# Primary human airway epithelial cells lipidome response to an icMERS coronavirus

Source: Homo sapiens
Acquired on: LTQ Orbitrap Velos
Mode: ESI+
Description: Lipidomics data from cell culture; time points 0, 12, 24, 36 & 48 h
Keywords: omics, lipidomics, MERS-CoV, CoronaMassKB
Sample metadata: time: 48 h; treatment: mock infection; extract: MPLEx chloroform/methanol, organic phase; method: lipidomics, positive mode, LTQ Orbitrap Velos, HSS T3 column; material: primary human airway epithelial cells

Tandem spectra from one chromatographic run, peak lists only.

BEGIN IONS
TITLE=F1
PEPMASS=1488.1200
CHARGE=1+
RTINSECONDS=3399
308.079 11
603.728 10
770.850 16
786.680 64
787.876 100
788.837 61
789.536 10
884.685 53
885.719 10
910.567 17
911.854 30
1010.081 11
1204.927 12
1427.226 13
END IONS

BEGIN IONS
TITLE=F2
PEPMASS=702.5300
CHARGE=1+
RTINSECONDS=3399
311.299 5
312.280 8
337.345 22
338.310 29
339.305 19
364.308 77
365.310 100
366.301 60
390.345 26
391.337 39
392.317 24
561.623 17
683.642 10
684.629 48
END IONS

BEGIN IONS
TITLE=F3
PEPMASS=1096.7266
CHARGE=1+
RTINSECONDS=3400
574.669 5
592.661 27
610.714 6
754.839 6
916.702 14
934.881 9
1078.191 4
1078.818 100
1079.674 5
END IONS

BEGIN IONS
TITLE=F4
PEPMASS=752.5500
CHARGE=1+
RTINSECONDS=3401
361.306 12
362.291 28
363.278 17
364.279 18
365.358 26
366.304 14
388.331 15
389.333 17
390.297 70
391.303 100
392.286 55
611.667 17
628.669 7
734.620 59
END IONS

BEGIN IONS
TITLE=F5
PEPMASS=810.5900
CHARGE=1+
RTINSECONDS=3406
184.035 52
625.655 3
626.650 12
627.639 16
749.700 6
750.709 76
751.666 100
752.414 3
END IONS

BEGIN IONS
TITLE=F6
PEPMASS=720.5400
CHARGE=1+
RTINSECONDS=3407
184.058 10
577.638 10
578.662 21
579.626 100
580.496 3
END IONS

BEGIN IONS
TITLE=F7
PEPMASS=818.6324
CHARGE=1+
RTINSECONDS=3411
184.028 16
309.353 3
504.461 2
631.779 14
632.682 16
633.692 100
677.728 12
759.802 4
760.732 11
800.803 22
END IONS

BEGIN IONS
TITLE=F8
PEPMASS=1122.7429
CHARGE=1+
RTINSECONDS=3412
280.312 20
466.709 19
505.267 50
519.842 50
538.550 48
618.884 100
806.597 17
914.256 14
936.024 20
961.121 97
1063.155 43
1077.299 34
1079.712 18
1104.927 28
END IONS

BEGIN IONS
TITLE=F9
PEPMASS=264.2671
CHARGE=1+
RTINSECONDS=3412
67.052 4
107.108 4
123.140 5
132.140 100
133.150 70
137.148 4
149.157 9
161.924 7
219.126 6
221.255 8
222.151 11
237.264 4
246.255 10
249.179 4
END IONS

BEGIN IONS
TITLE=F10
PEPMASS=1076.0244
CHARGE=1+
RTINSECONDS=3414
421.323 13
498.352 100
499.521 45
500.400 8
570.960 18
588.721 10
589.715 15
603.640 11
669.922 11
672.016 11
731.502 7
950.375 7
1034.046 22
1058.238 18
END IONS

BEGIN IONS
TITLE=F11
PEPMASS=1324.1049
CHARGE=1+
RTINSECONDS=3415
650.851 12
760.811 36
786.741 77
788.730 21
800.572 13
871.039 16
1030.906 11
1032.439 91
1033.140 100
1061.841 13
1220.628 15
1305.979 49
1306.590 28
1324.094 38
END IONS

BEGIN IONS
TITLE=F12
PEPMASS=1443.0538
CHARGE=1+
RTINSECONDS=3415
337.357 6
390.388 15
577.634 100
578.686 9
579.703 4
585.695 6
603.714 4
718.613 55
719.641 6
724.705 4
725.745 11
726.659 66
744.554 5
967.025 13
END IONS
